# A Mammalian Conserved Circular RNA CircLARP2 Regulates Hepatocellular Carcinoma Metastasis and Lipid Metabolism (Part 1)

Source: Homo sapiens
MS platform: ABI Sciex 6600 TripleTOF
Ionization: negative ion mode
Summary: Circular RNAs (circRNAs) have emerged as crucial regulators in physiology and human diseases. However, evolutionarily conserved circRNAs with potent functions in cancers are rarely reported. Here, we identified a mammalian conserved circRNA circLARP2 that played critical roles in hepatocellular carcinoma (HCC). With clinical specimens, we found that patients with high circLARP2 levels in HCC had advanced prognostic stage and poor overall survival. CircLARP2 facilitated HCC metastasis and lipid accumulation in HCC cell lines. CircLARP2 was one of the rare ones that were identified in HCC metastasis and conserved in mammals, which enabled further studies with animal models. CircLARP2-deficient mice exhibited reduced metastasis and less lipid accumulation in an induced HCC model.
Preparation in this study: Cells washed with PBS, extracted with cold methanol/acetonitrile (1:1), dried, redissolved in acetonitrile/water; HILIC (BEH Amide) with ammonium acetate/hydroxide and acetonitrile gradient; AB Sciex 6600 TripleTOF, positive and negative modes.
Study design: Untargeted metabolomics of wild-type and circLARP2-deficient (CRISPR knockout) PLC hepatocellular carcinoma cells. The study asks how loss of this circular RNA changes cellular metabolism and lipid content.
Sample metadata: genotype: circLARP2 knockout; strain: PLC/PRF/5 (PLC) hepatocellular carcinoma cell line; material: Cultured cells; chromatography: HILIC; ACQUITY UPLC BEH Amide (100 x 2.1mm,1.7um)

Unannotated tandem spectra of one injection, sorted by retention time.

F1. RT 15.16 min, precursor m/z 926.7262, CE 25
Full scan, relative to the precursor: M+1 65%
97.0526 (11)
112.9850 (42)
193.9087 (12)
301.9494 (23)
305.2486 (16)
391.3596 (43)
393.3746 (100)
419.3903 (16)
419.9187 (13)
476.6960 (14)
796.2961 (17)
866.6985 (69)

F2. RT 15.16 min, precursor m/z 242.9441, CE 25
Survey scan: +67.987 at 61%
146.9608 (25)
174.9559 (100)

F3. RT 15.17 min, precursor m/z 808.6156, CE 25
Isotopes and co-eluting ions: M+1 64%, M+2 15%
100.9328 (18)
115.9201 (100)
123.0619 (3)
130.9838 (4)
158.9752 (78)
159.8933 (3)
160.8931 (5)
215.8595 (5)
225.0094 (3)
274.6932 (3)
417.9547 (4)
552.7364 (3)

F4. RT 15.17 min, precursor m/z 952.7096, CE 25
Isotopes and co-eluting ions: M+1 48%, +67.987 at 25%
86.0301 (4)
112.9849 (100)
158.9523 (5)
192.9877 (4)
218.2172 (6)
223.2523 (5)
331.2683 (8)
419.8868 (5)
860.6996 (5)

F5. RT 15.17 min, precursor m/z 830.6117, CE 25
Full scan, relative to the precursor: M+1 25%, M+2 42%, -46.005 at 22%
92.8720 (4)
112.9850 (70)
141.9750 (4)
168.0430 (8)
252.2422 (5)
255.2352 (9)
279.2335 (4)
281.2497 (100)
282.2532 (18)
283.2567 (6)
301.9468 (9)
367.3580 (7)
368.3628 (6)
770.5793 (17)

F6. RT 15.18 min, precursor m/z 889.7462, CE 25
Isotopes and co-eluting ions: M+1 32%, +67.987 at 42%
78.9584 (7)
92.9094 (5)
168.0431 (16)
267.1211 (5)
281.2473 (6)
697.5424 (5)
704.0021 (6)
829.7194 (100)

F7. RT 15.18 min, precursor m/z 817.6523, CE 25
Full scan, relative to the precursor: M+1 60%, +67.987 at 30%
773.6739 (4)
817.6542 (100)

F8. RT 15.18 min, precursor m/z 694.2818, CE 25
90.9253 (2)
106.9157 (2)
217.7990 (3)
237.2229 (5)
263.2396 (6)
347.8218 (2)
349.3501 (6)
366.3774 (5)
367.3587 (4)
388.2458 (2)
392.3922 (20)
616.6065 (2)
618.6259 (4)
648.6329 (100)

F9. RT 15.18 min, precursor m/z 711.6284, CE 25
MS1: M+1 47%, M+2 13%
194.0185 (63)
217.0958 (100)
297.6884 (73)

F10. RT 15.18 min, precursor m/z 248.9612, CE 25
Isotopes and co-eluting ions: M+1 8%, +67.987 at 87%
112.9849 (100)
180.9102 (3)
180.9721 (3)

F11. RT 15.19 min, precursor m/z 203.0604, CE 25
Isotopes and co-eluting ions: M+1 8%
114.9380 (8)
118.9657 (9)
156.9990 (5)
158.9971 (4)
160.8929 (3)
161.0130 (100)
175.0650 (2)
203.0604 (26)

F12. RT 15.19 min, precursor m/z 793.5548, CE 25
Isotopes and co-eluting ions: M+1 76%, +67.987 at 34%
87.9247 (20)
103.9194 (82)
104.9271 (13)
159.9334 (17)
177.9572 (13)
185.9494 (22)
301.9474 (25)
316.9534 (11)
469.3295 (18)
509.3198 (51)
513.3172 (14)
527.3233 (14)
615.7202 (11)
651.5123 (14)
747.5482 (60)
748.5516 (15)
749.5602 (21)
793.5564 (100)

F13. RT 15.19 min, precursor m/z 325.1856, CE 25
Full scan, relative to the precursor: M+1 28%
104.9531 (3)
146.9603 (4)
189.0080 (29)
248.2393 (3)
301.8989 (5)
325.1851 (100)

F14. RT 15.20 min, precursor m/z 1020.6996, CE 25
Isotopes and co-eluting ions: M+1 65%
112.9846 (100)
170.0391 (15)
268.0758 (18)
931.4372 (17)

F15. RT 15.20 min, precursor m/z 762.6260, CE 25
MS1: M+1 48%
112.9849 (100)

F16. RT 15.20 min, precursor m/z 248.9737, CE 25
112.9849 (100)
180.9096 (2)
180.9729 (2)
248.9740 (75)

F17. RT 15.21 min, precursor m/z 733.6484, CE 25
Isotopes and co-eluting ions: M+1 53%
82.9533 (67)
84.0084 (100)
85.0629 (26)
98.0295 (35)
138.9355 (29)
192.1781 (26)
213.9910 (39)
214.0110 (49)
301.9451 (52)
597.5158 (30)
648.6345 (37)

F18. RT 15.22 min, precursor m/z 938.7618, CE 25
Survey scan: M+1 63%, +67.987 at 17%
112.9858 (2)
215.9600 (3)
253.2179 (4)
255.2343 (16)
281.2496 (100)
375.2319 (5)
419.8362 (2)
674.5128 (5)
938.7615 (37)

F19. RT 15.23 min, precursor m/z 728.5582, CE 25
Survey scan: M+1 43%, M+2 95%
75.9077 (6)
78.9180 (100)
78.9578 (8)
181.0659 (6)
281.2498 (42)
284.3049 (8)
301.9026 (11)
304.9171 (8)
627.2429 (7)

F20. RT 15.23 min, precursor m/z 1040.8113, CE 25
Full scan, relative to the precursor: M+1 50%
108.9123 (11)
112.9850 (33)
198.0771 (11)
281.2487 (11)
329.2503 (100)
799.5456 (12)
967.3142 (10)
1040.8075 (43)

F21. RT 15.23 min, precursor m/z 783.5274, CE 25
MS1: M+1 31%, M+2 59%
101.1129 (21)
103.9197 (69)
149.9045 (34)
152.9019 (20)
217.7892 (26)
282.7275 (22)
328.9183 (21)
379.2556 (22)
386.1597 (21)
499.2942 (26)
503.2918 (33)
723.5141 (26)
783.5191 (100)

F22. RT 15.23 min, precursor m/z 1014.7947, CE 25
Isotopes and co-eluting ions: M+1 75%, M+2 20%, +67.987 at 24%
114.9985 (4)
259.2441 (6)
303.2339 (100)
329.2498 (52)
340.1060 (4)
403.2606 (4)
521.5239 (4)
527.7706 (4)
702.5485 (5)
710.5567 (5)
728.5641 (6)
838.1915 (5)
1014.7925 (54)

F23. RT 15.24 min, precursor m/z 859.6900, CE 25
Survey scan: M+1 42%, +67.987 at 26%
78.9584 (6)
112.9850 (4)
167.8290 (3)
168.0428 (21)
281.2493 (7)
385.0069 (3)
561.3698 (5)
799.6736 (100)

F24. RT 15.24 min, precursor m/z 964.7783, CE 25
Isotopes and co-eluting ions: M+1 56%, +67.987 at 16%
78.9580 (3)
112.9850 (2)
213.9688 (8)
253.2168 (3)
255.2330 (6)
264.1802 (2)
281.2497 (100)
282.2529 (2)
401.2458 (3)
449.4585 (2)
700.5302 (2)
964.7798 (37)

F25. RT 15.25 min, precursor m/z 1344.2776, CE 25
152.2603 (68)
207.2605 (79)
216.0394 (100)
298.6258 (86)
1215.9446 (92)

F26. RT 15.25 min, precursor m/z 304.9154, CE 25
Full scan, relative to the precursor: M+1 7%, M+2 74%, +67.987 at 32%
146.9607 (17)
174.9559 (100)
304.9156 (4)

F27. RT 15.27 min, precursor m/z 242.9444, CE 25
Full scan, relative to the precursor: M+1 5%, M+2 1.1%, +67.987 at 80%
146.9608 (26)
174.9560 (100)

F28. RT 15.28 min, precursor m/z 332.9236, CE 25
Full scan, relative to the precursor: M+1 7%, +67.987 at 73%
112.9850 (100)
134.0201 (3)
174.9548 (5)
180.9729 (8)
197.0423 (3)
249.2168 (3)
265.1488 (18)

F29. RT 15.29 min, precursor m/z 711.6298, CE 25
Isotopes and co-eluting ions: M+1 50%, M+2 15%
78.7066 (25)
134.2906 (30)
213.4753 (100)
259.1373 (30)

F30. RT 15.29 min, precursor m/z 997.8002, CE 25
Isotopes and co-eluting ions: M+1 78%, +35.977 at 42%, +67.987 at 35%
78.9579 (15)
93.0008 (12)
100.9739 (12)
112.9850 (54)
168.0426 (32)
213.7855 (31)
267.2333 (38)
281.2502 (34)
301.9078 (20)
348.2675 (15)
462.9081 (15)
655.5255 (40)
669.5417 (33)
736.1921 (15)
937.7842 (100)

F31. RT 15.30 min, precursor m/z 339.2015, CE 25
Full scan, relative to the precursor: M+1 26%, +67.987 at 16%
112.9848 (6)
134.9765 (5)
158.9287 (4)
177.9378 (3)
202.9665 (5)
203.9368 (5)
208.9365 (3)
339.2012 (100)

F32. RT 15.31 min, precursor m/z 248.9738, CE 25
112.9849 (100)
180.9101 (3)
180.9735 (2)
248.9740 (61)

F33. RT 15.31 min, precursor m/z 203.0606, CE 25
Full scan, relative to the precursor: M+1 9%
114.9381 (8)
115.9203 (2)
116.9284 (2)
118.9656 (10)
156.9988 (6)
158.9975 (4)
160.8931 (4)
161.0130 (100)
175.0659 (3)
203.0604 (29)

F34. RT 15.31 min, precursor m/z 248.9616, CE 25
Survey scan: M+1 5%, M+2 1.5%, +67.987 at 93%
112.9849 (100)
180.9100 (4)
180.9732 (2)

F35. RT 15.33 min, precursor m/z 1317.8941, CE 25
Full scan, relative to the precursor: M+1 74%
78.9582 (21)
152.9957 (38)
174.9134 (5)
199.1707 (7)
216.1050 (6)
227.2020 (20)
239.9606 (5)
253.2181 (100)
293.1234 (6)
301.9431 (6)
363.1928 (6)
389.2097 (43)
407.2214 (14)
562.0325 (6)
573.1624 (6)
617.4205 (17)
643.4390 (15)
1317.9045 (9)

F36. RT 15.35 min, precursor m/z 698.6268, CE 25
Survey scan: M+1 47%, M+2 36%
106.0874 (47)
151.8198 (39)
162.1606 (41)
215.9552 (100)
258.8013 (41)
301.8997 (49)
507.2245 (49)

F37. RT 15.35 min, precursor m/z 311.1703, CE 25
146.9609 (9)
174.9559 (100)
242.9438 (3)
311.1694 (18)

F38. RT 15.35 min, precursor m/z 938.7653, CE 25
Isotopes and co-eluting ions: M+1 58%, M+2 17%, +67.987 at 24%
91.8695 (5)
92.0218 (5)
112.9847 (7)
163.8422 (5)
168.0441 (5)
253.2195 (7)
255.2345 (9)
281.2496 (100)
520.3856 (6)
533.5146 (6)
636.3322 (5)
672.7211 (5)
831.5063 (6)
938.7606 (40)

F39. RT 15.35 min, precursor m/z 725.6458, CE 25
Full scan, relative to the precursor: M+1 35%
90.0345 (84)
93.4540 (83)
99.5355 (82)
237.8082 (95)
261.4940 (89)
385.9705 (100)

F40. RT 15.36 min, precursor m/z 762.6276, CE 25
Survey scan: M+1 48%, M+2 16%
84.9142 (20)
85.0243 (18)
112.9849 (100)
178.0032 (23)
253.2170 (53)
255.2338 (26)
288.9292 (21)
342.0815 (22)
358.3900 (19)
382.1609 (20)
455.5248 (22)
474.8792 (23)
618.1915 (22)
753.9609 (25)

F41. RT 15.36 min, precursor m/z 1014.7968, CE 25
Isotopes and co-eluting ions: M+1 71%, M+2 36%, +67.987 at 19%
112.9850 (27)
214.0302 (61)
281.2494 (25)
303.2333 (100)
329.2494 (35)
657.1472 (24)
689.8084 (19)
1014.7952 (79)

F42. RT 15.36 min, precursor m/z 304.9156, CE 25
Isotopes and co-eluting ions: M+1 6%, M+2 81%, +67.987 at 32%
146.9609 (17)
174.9559 (100)
304.9168 (3)

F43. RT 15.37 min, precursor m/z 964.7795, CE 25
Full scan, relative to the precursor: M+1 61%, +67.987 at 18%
112.9850 (3)
130.8710 (3)
135.9202 (3)
213.9635 (6)
213.9848 (6)
255.2354 (5)
279.2346 (10)
279.7501 (3)
281.2141 (5)
281.2495 (100)
375.2316 (5)
964.7766 (44)

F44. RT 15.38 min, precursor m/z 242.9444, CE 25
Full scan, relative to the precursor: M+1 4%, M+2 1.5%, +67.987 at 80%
146.9608 (27)
174.9559 (100)

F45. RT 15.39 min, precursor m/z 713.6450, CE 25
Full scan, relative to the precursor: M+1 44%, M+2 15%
136.1517 (67)
217.7971 (100)
253.2175 (87)
280.8726 (82)

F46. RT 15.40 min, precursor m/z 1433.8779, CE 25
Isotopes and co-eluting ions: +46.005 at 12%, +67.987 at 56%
96.9510 (13)
112.1007 (13)
120.8436 (10)
152.9963 (15)
253.2179 (100)
270.0178 (12)
389.2123 (27)
496.1928 (13)
648.1544 (14)
801.4153 (26)
848.6397 (14)
865.6351 (14)
939.6859 (13)
988.3168 (14)
1365.8851 (59)

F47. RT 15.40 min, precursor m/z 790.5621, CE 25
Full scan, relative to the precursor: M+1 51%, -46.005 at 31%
112.9853 (8)
126.9044 (100)
138.9574 (5)
255.2336 (29)
255.2612 (6)
267.2344 (7)
281.2495 (20)
542.1098 (5)
730.5767 (18)

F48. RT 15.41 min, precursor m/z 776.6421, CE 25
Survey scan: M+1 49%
112.9849 (100)
126.9044 (13)
153.0216 (4)
253.2183 (39)
255.2057 (5)
255.2338 (20)
281.2496 (9)
301.9465 (5)
525.3157 (5)
716.5316 (14)

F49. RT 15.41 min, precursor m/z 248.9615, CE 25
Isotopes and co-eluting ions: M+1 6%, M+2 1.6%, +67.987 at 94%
112.9849 (100)
180.9100 (3)
180.9729 (2)

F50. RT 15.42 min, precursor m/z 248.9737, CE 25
112.9849 (100)
180.9099 (3)
180.9731 (3)
248.9740 (71)

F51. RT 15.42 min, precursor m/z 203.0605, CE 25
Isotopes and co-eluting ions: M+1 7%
114.9383 (9)
118.9656 (9)
156.9986 (6)
158.9977 (3)
160.8921 (6)
161.0130 (100)
201.0450 (3)
203.0604 (26)

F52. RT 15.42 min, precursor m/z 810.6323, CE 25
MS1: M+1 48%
115.9202 (100)
152.9944 (16)
158.9748 (65)
281.2490 (24)
377.6752 (16)
690.8816 (18)

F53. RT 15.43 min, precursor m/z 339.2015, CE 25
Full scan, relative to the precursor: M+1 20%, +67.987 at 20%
134.9765 (3)
186.9294 (3)
202.9643 (5)
203.9368 (5)
330.7119 (3)
339.2008 (100)

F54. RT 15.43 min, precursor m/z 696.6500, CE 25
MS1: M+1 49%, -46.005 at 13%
239.2388 (2)
349.3501 (3)
367.3614 (3)
392.3913 (16)
408.3866 (4)
602.6293 (3)
618.6257 (4)
650.6481 (100)

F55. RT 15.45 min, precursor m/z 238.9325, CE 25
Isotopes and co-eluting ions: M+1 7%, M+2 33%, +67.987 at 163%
102.9561 (100)
112.9852 (10)
170.8833 (3)
170.9461 (2)
195.1388 (4)
223.0284 (3)

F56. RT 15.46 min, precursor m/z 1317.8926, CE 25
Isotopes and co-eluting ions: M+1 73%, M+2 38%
78.9581 (26)
152.9953 (35)
213.9971 (17)
214.0183 (18)
227.2022 (20)
253.2180 (100)
281.2501 (13)
389.2100 (36)
407.2197 (14)
427.9761 (11)
473.8288 (9)
617.4171 (18)
643.4401 (18)
665.6130 (10)
1012.7885 (11)

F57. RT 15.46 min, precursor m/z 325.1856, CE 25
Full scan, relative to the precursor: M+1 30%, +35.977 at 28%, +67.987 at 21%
104.9531 (3)
112.9840 (2)
144.9023 (2)
146.9604 (4)
174.9554 (3)
181.1423 (2)
189.0082 (28)
298.0269 (2)
325.1850 (100)

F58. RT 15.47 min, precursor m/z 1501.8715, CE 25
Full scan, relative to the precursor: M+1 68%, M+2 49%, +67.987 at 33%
93.6999 (26)
104.2240 (27)
113.6693 (23)
116.4618 (24)
120.1660 (23)
175.1796 (24)
187.4742 (31)
243.6666 (33)
253.2185 (100)
277.3977 (27)
321.8864 (26)
435.0171 (27)
745.1930 (32)
889.4504 (29)
1313.7694 (38)
1351.7207 (33)
1365.8793 (34)

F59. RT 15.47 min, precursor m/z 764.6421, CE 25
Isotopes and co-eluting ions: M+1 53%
112.9849 (100)
179.9105 (3)
216.0472 (6)
226.1770 (3)
255.2329 (5)

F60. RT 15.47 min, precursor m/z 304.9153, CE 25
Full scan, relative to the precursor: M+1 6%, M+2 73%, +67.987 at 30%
146.9609 (16)
174.9560 (100)
304.9139 (3)
